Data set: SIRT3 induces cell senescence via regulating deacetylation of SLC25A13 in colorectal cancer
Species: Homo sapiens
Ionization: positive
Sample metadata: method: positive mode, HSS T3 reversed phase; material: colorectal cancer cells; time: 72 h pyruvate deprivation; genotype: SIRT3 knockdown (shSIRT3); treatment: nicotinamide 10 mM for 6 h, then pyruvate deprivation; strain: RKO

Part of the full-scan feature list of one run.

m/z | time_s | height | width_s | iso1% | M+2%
252.9958 | 694 | 1.1e6 | 5 | - | -
475.2949 | 694 | 3.6e5 | 42 | - | -
295.2253 | 694 | 3.1e5 | 10 | - | -
813.6146 | 694 | 2.6e5 | 8 | - | -
431.2040 | 694 | 3.9e6 | 4 | 28 | -
265.2511 | 694 | 3.9e6 | 10 | 20 | -
297.1316 | 694 | 3.3e6 | 5 | 20 | -
453.1859 | 694 | 2.0e6 | 5 | 28 | -
316.2829 | 694 | 1.8e6 | 5 | - | -
133.0641 | 694 | 1.6e6 | 5 | - | -
269.2460 | 694 | 1.5e6 | 12 | - | -
245.7319 | 694 | 1.3e6 | 14 | 37 | -
298.2724 | 694 | 8.7e5 | 5 | - | -
448.2296 | 694 | 7.7e5 | 4 | - | -
251.2357 | 694 | 6.3e5 | 10 | - | -
281.2460 | 694 | 3.9e5 | 25 | - | -
219.1733 | 694 | 3.3e5 | 122 | - | -
790.5346 | 694 | 3.2e5 | 10 | - | -
247.1384 | 695 | 1.0e6 | 8 | - | -
551.3874 | 695 | 9.9e5 | 22 | - | -
427.3758 | 695 | 4.7e5 | 45 | - | -
228.1947 | 695 | 4.1e5 | 9 | - | -
706.5863 | 695 | 3.6e5 | 16 | - | -
283.2617 | 695 | 3.4e5 | 39 | - | -
78.1740 | 695 | 2.7e5 | 20 | - | -
84.7312 | 695 | 2.7e5 | 13 | - | -
449.3461 | 696 | 1.9e6 | 5 | 21 | -
187.9995 | 696 | 7.8e5 | 12 | - | -
526.3106 | 696 | 5.8e5 | 36 | - | -
498.2801 | 696 | 3.4e5 | 32 | - | -
796.5650 | 697 | 2.7e6 | 4 | 47 | -
751.5076 | 697 | 2.1e6 | 4 | - | -
789.4628 | 697 | 1.6e6 | 4 | - | -
236.1050 | 697 | 1.6e6 | 4 | - | -
394.2673 | 697 | 1.4e6 | 4 | - | -
226.6253 | 697 | 8.3e5 | 9 | - | -
110.5184 | 697 | 6.1e5 | 22 | - | -
247.2408 | 697 | 5.3e5 | 19 | - | -
163.9898 | 697 | 4.4e5 | 15 | - | -
384.2576 | 697 | 3.5e5 | 5 | - | -
419.2994 | 697 | 3.4e5 | 4 | - | -
779.5363 | 697 | 3.3e5 | 15 | - | -
279.2304 | 697 | 2.8e5 | 17 | - | -
282.1292 | 698 | 1.7e6 | 5 | - | -
512.3323 | 698 | 4.3e5 | 4 | - | -
540.4228 | 699 | 4.3e6 | 4 | 33 | -
135.0796 | 699 | 2.8e6 | 3 | - | -
492.3063 | 699 | 2.4e6 | 12 | 26 | -
311.2562 | 699 | 2.4e6 | 5 | 19 | -
812.4409 | 699 | 1.7e6 | 3 | - | -
882.5080 | 699 | 1.3e6 | 3 | - | -
866.4760 | 699 | 9.9e5 | 3 | - | -
506.2616 | 699 | 6.3e5 | 4 | - | -
284.3296 | 699 | 4.3e5 | 7 | - | -
281.1368 | 700 | 3.8e6 | 4 | - | -
107.0854 | 700 | 2.5e6 | 6 | - | -
229.2388 | 700 | 1.7e6 | 6 | 31 | -
119.0837 | 700 | 1.5e6 | 6 | - | -
846.4373 | 700 | 1.4e6 | 3 | - | -
299.1472 | 700 | 1.3e6 | 4 | - | -
91.0543 | 700 | 1.3e6 | 5 | - | -
584.3158 | 700 | 1.2e6 | 6 | - | -
457.4703 | 700 | 1.1e6 | 5 | 40 | -
474.2561 | 700 | 1.0e6 | 5 | - | -
397.1987 | 700 | 9.6e5 | 3 | - | -
307.7879 | 700 | 9.2e5 | 7 | - | -
358.2756 | 700 | 5.5e5 | 41 | - | -
78.1730 | 700 | 3.4e5 | 27 | - | -
85.0650 | 700 | 2.8e5 | 8 | - | -
476.2748 | 701 | 2.3e6 | 11 | 27 | -
851.3927 | 701 | 1.5e6 | 3 | - | -
542.3211 | 701 | 1.4e6 | 5 | 32 | -
255.5808 | 701 | 1.2e6 | 3 | - | -
104.1068 | 701 | 1.1e6 | 14 | - | -
501.4964 | 701 | 8.9e5 | 3 | - | -
251.2517 | 701 | 8.8e5 | 3 | - | -
504.3401 | 701 | 8.6e5 | 12 | - | -
308.2203 | 701 | 7.3e5 | 3 | - | -
893.2414 | 701 | 4.3e5 | 12 | - | -
153.1266 | 701 | 4.3e5 | 21 | - | -
336.1553 | 701 | 1.4e6 | 4 | - | -
269.2097 | 701 | 4.2e5 | 56 | - | -
127.0497 | 701 | 3.1e5 | 10 | - | -
183.1847 | 702 | 7.6e5 | 4 | - | -
230.1435 | 702 | 6.2e5 | 4 | - | -
231.1513 | 703 | 4.6e6 | 4 | 12 | -
238.0342 | 703 | 3.6e6 | 4 | - | -
256.2256 | 703 | 1.4e6 | 6 | - | -
195.1370 | 703 | 1.3e6 | 4 | - | -
111.5217 | 703 | 8.8e5 | 14 | - | -
199.1794 | 703 | 6.6e5 | 4 | - | -
336.3102 | 703 | 6.5e5 | 9 | - | -
580.3375 | 703 | 6.5e5 | 5 | - | -
213.1474 | 703 | 5.1e5 | 4 | - | -
377.7275 | 703 | 4.2e5 | 12 | - | -
112.5194 | 703 | 3.6e5 | 12 | - | -
83.0857 | 703 | 3.5e5 | 4 | - | -
173.0952 | 704 | 2.5e6 | 5 | - | -
274.6238 | 704 | 1.6e6 | 5 | - | -
96.8409 | 704 | 1.2e6 | 9 | - | -
548.3683 | 704 | 9.6e5 | 13 | - | -
315.1186 | 704 | 7.5e5 | 5 | - | -
341.3033 | 704 | 4.1e5 | 12 | - | -
141.9580 | 704 | 3.5e5 | 12 | - | -
518.3216 | 705 | 3.7e6 | 11 | 32 | -
434.3369 | 705 | 3.2e6 | 23 | 30 | -
512.3321 | 705 | 8.8e5 | 5 | - | -
504.3046 | 705 | 6.0e5 | 11 | - | -
283.2406 | 705 | 5.0e5 | 4 | - | -
421.2631 | 705 | 4.7e5 | 8 | - | -
155.9926 | 705 | 3.7e5 | 9 | - | -
401.2813 | 705 | 3.3e5 | 6 | - | -
226.0109 | 705 | 2.9e5 | 6 | - | -
538.4407 | 706 | 1.9e6 | 4 | - | -
211.2075 | 706 | 9.9e5 | 5 | - | -
377.2261 | 706 | 8.4e5 | 20 | - | -
506.3219 | 706 | 5.7e5 | 7 | - | -
84.0576 | 706 | 3.6e5 | 44 | - | -
723.5102 | 706 | 3.4e5 | 7 | - | -
474.2566 | 707 | 1.8e6 | 5 | 23 | -
410.2637 | 707 | 1.3e6 | 5 | - | -
236.1632 | 707 | 1.2e6 | 4 | - | -
297.2408 | 707 | 6.4e5 | 13 | - | -
434.2635 | 707 | 4.4e5 | 5 | - | -
105.0422 | 707 | 4.0e5 | 10 | - | -
316.8090 | 707 | 3.8e5 | 38 | - | -
475.2948 | 707 | 3.4e5 | 9 | - | -
295.2253 | 707 | 2.9e5 | 8 | - | -
440.2746 | 708 | 7.9e5 | 4 | - | -
270.2776 | 708 | 7.5e5 | 14 | - | -
560.3329 | 708 | 5.2e5 | 4 | - | -
749.5814 | 708 | 2.7e5 | 8 | - | -
84.5069 | 709 | 1.9e6 | 23 | - | -
227.1992 | 709 | 9.2e5 | 5 | - | -
506.3580 | 709 | 9.0e5 | 14 | 35 | -
249.1835 | 709 | 7.3e5 | 5 | - | -
288.2516 | 709 | 6.5e5 | 4 | - | -
308.0386 | 709 | 6.4e5 | 31 | - | -
394.2398 | 709 | 4.3e5 | 12 | - | -
211.5419 | 709 | 3.6e5 | 9 | - | -
353.7984 | 709 | 3.1e5 | 5 | - | -
399.7618 | 709 | 3.0e5 | 8 | - | -
84.3956 | 709 | 3.0e5 | 16 | - | -
288.7682 | 710 | 8.7e5 | 4 | - | -
308.2931 | 710 | 8.0e5 | 13 | - | -
278.2463 | 710 | 6.6e5 | 9 | - | -
548.2722 | 710 | 6.1e5 | 4 | - | -
238.2153 | 710 | 5.4e5 | 5 | - | -
209.1888 | 710 | 5.0e5 | 7 | - | -
532.3352 | 710 | 4.6e5 | 14 | - | -
658.3309 | 710 | 4.4e5 | 4 | - | -
230.2104 | 710 | 3.9e5 | 4 | - | -
738.5018 | 710 | 3.8e5 | 16 | - | -
385.0481 | 710 | 3.8e5 | 4 | - | -
706.5692 | 710 | 4.4e5 | 9 | - | -
385.2717 | 710 | 4.3e5 | 5 | - | -
295.1370 | 710 | 4.0e5 | 12 | - | -
146.0805 | 710 | 3.9e5 | 20 | - | -
390.2334 | 710 | 3.1e5 | 13 | - | -
700.5219 | 710 | 2.9e5 | 13 | - | -
78.3904 | 710 | 2.7e5 | 21 | - | -
352.3189 | 711 | 1.0e6 | 9 | - | -
182.0083 | 711 | 8.7e5 | 4 | - | -
530.3209 | 711 | 4.1e5 | 27 | - | -
123.5790 | 711 | 3.0e5 | 4 | - | -
274.6237 | 712 | 4.5e6 | 4 | 26 | -
361.2715 | 712 | 1.3e6 | 5 | - | -
524.2721 | 712 | 1.3e6 | 5 | - | -
532.2771 | 712 | 1.1e6 | 7 | 40 | -
987.6356 | 712 | 9.5e5 | 5 | 55 | -
634.3315 | 712 | 7.0e5 | 4 | - | -
82.0528 | 712 | 6.1e5 | 33 | - | -
509.3408 | 712 | 4.5e5 | 11 | - | -
300.2702 | 713 | 1.1e6 | 6 | - | -
337.2716 | 713 | 7.2e5 | 5 | - | -
538.4204 | 713 | 3.9e5 | 41 | - | -
521.2812 | 713 | 3.8e5 | 5 | - | -
219.1733 | 713 | 3.5e5 | 6 | - | -
819.6031 | 713 | 3.3e5 | 9 | - | -
105.0698 | 713 | 3.1e5 | 17 | - | -
480.3423 | 714 | 4.6e6 | 20 | 27 | -
485.5014 | 714 | 3.7e6 | 5 | 29 | -
610.3311 | 714 | 5.2e5 | 4 | - | -
453.3145 | 714 | 5.0e5 | 14 | - | -
281.2460 | 714 | 4.1e5 | 8 | - | -
127.0497 | 714 | 3.1e5 | 12 | - | -
400.2785 | 715 | 9.4e5 | 5 | - | -
760.6381 | 715 | 7.0e5 | 9 | - | -
79.8406 | 715 | 5.2e5 | 16 | - | -
81.7292 | 715 | 3.0e5 | 12 | - | -
99.0553 | 715 | 2.9e5 | 20 | - | -
104.1069 | 716 | 1.7e6 | 14 | - | -
548.2723 | 716 | 1.3e6 | 4 | - | -
454.3268 | 716 | 1.2e6 | 7 | - | -
244.2258 | 716 | 1.1e6 | 5 | - | -
130.5211 | 716 | 8.5e5 | 20 | - | -
178.9898 | 716 | 6.8e5 | 20 | - | -
777.5795 | 716 | 6.5e5 | 48 | - | -
290.6080 | 716 | 6.3e5 | 4 | - | -
476.3105 | 716 | 5.7e5 | 7 | - | -
